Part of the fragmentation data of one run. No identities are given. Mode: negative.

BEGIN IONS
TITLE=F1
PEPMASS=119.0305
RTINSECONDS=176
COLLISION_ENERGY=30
63.004 319
63.899 70
89.020 80
119.031 999
END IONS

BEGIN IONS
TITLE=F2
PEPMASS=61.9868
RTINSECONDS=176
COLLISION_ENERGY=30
61.987 999
END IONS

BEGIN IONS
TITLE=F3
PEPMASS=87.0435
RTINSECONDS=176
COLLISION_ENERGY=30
69.321 442
79.372 385
80.124 396
82.746 401
87.043 999
END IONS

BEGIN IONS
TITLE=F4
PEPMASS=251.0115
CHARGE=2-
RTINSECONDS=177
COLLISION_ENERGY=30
52.869 43
54.786 41
79.956 999
92.620 42
118.227 45
137.024 47
198.184 42
199.050 258
203.521 195
211.033 527
211.535 74
251.011 556
327.014 46
342.111 102
359.402 42
END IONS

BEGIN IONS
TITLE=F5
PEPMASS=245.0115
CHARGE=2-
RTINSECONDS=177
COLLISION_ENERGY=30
58.576 41
79.956 999
131.033 180
153.055 44
157.066 44
163.060 86
178.063 75
183.065 75
190.027 342
190.527 43
203.083 41
203.136 41
205.033 186
205.052 76
205.533 51
245.011 552
410.063 80
END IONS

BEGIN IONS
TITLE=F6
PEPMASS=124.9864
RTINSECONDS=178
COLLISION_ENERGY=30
96.992 999
110.927 70
116.007 76
124.986 720
END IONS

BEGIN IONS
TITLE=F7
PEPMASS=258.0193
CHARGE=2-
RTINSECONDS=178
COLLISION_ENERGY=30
79.956 999
210.529 892
211.031 85
218.041 328
219.844 64
221.841 129
258.019 605
421.060 79
435.075 110
436.082 89
END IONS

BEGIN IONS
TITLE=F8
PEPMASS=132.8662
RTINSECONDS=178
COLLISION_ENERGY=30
53.893 10
79.867 10
80.699 10
88.305 11
132.866 999
END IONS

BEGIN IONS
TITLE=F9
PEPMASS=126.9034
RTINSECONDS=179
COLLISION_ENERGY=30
51.861 14
57.404 14
59.551 12
65.751 14
72.531 13
112.054 13
126.903 999
END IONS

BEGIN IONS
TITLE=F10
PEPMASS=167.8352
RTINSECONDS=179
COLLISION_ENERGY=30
132.866 999
167.835 230
END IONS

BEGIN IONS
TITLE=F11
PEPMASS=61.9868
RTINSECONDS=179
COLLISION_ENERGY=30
61.987 999
END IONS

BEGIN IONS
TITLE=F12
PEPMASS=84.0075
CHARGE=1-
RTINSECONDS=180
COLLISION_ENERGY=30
51.511 854
54.306 847
57.628 878
60.115 882
65.666 999
67.619 821
END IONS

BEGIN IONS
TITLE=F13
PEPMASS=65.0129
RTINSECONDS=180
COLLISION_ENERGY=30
64.005 19
64.944 13
65.013 999
END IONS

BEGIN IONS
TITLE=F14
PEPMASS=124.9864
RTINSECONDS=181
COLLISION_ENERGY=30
51.049 65
96.991 999
124.986 600
END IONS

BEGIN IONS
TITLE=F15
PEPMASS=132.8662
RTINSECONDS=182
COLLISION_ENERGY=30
95.829 12
97.365 12
132.866 999
END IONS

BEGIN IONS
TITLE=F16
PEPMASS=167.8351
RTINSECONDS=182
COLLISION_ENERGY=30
132.866 999
167.835 213
END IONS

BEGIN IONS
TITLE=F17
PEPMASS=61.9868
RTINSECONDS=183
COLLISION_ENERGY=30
61.987 999
END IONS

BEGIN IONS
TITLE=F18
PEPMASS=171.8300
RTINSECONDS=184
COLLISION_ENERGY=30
134.864 999
136.861 980
171.830 419
END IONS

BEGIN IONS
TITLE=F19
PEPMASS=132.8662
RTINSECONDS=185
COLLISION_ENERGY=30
79.638 12
84.852 12
89.436 14
99.960 11
125.250 11
132.866 999
END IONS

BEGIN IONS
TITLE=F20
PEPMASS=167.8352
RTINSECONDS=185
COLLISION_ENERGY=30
132.866 999
167.835 197
END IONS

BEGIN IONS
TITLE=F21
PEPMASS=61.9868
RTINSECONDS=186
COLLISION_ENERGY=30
61.987 999
END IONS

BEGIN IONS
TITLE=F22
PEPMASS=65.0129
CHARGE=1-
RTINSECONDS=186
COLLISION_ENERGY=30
64.005 12
65.013 999
END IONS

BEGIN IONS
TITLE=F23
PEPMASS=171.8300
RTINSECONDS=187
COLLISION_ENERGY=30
134.864 980
136.861 999
171.830 428
END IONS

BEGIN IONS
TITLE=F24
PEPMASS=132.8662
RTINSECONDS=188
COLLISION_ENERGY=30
52.454 11
69.209 11
108.566 12
119.059 11
132.866 999
END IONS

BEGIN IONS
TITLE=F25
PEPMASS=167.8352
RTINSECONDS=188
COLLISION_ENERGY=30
132.866 999
167.835 200
END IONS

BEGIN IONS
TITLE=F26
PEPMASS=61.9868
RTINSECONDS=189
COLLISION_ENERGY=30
61.987 999
END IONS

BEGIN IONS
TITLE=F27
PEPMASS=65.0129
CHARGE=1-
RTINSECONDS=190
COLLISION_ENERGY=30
55.394 10
59.117 13
65.013 999
END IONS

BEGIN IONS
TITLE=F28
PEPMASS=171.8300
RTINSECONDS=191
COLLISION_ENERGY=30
134.864 882
136.861 999
171.830 473
END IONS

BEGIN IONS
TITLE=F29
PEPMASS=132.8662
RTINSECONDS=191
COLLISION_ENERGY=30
50.099 12
52.568 10
70.560 11
71.698 10
86.628 12
88.098 13
100.357 14
119.411 12
132.866 999
END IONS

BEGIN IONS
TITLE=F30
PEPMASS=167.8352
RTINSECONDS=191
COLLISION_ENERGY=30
132.866 999
167.835 210
END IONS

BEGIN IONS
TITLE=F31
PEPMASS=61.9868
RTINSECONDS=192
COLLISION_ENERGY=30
61.987 999
END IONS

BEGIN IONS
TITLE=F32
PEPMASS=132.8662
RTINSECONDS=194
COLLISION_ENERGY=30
54.929 11
92.670 11
106.895 12
117.620 11
129.708 11
132.866 999
END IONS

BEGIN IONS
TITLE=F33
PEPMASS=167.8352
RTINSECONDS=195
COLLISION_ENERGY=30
132.866 999
167.835 214
END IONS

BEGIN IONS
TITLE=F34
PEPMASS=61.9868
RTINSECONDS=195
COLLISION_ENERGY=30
61.987 999
END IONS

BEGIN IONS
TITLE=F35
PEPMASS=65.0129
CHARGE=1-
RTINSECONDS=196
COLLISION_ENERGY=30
64.005 23
64.944 11
65.013 999
END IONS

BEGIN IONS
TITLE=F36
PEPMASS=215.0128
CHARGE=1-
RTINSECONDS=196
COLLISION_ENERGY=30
129.019 914
147.027 999
193.811 515
END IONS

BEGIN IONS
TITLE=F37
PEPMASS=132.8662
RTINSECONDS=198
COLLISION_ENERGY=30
62.207 13
99.669 11
132.866 999
END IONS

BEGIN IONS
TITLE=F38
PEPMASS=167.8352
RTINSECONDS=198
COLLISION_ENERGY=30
132.866 999
167.835 200
END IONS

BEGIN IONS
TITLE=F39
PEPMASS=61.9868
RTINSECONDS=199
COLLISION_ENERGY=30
61.987 999
END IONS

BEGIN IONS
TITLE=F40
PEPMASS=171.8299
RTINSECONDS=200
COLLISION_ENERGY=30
134.864 929
136.861 999
171.830 452
END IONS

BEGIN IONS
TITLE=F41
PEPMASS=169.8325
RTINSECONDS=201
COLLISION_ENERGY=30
132.866 359
134.864 999
169.833 296
END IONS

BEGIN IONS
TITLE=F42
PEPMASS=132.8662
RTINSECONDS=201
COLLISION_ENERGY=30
69.370 12
99.182 11
115.287 11
122.693 12
132.866 999
END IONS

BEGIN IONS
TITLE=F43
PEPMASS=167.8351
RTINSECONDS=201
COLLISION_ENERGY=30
132.866 999
167.835 179
END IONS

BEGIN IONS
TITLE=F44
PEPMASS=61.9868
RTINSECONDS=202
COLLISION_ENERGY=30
61.987 999
END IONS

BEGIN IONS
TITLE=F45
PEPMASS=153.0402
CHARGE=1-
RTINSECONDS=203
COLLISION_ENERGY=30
83.024 269
109.028 999
133.008 881
END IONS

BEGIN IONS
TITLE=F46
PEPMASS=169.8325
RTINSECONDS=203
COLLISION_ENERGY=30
132.866 360
134.864 999
169.832 294
END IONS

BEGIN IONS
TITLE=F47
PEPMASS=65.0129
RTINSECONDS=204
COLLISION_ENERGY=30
54.064 9
56.086 11
65.013 999
END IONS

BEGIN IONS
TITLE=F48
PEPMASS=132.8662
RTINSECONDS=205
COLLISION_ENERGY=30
67.026 12
74.462 10
93.487 13
96.394 12
132.866 999
END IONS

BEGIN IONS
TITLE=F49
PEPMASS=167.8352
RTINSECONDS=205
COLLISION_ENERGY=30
132.866 999
167.835 179
END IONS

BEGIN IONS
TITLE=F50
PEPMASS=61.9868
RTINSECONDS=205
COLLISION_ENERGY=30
61.987 999
END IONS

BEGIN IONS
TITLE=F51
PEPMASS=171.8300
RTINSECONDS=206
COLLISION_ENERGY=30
134.864 897
136.861 999
171.830 443
END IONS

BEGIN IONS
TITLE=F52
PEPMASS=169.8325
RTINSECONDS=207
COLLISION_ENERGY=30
126.054 53
132.866 296
134.864 999
169.833 280
END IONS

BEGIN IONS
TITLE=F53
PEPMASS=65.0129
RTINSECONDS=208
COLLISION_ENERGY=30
59.569 10
63.374 10
65.013 999
END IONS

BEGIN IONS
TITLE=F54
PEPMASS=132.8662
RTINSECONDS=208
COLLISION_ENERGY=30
60.353 13
64.592 13
92.175 12
132.866 999
END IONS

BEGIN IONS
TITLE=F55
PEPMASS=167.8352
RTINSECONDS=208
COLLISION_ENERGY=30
132.866 999
167.835 209
END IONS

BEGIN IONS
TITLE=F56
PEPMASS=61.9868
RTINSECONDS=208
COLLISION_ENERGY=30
61.987 999
END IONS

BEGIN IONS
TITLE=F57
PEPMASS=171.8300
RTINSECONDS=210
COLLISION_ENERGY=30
134.864 999
136.861 950
171.830 388
END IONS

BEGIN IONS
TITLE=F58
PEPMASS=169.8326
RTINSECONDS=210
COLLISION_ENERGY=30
132.866 320
134.864 999
169.833 286
END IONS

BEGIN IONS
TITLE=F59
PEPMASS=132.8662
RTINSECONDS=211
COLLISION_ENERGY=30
52.683 13
53.369 12
56.208 12
59.881 12
82.356 13
110.609 14
132.866 999
END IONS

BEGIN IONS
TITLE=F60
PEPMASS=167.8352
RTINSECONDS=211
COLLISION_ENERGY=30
132.866 999
167.835 184
END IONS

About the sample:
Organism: Homo sapiens
Instrument: Thermo Q Exactive Plus Orbitrap
This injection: time: time point 4; material: jejunum lumen supernatant; method: HILIC, negative mode; factor: Time point 4
Title: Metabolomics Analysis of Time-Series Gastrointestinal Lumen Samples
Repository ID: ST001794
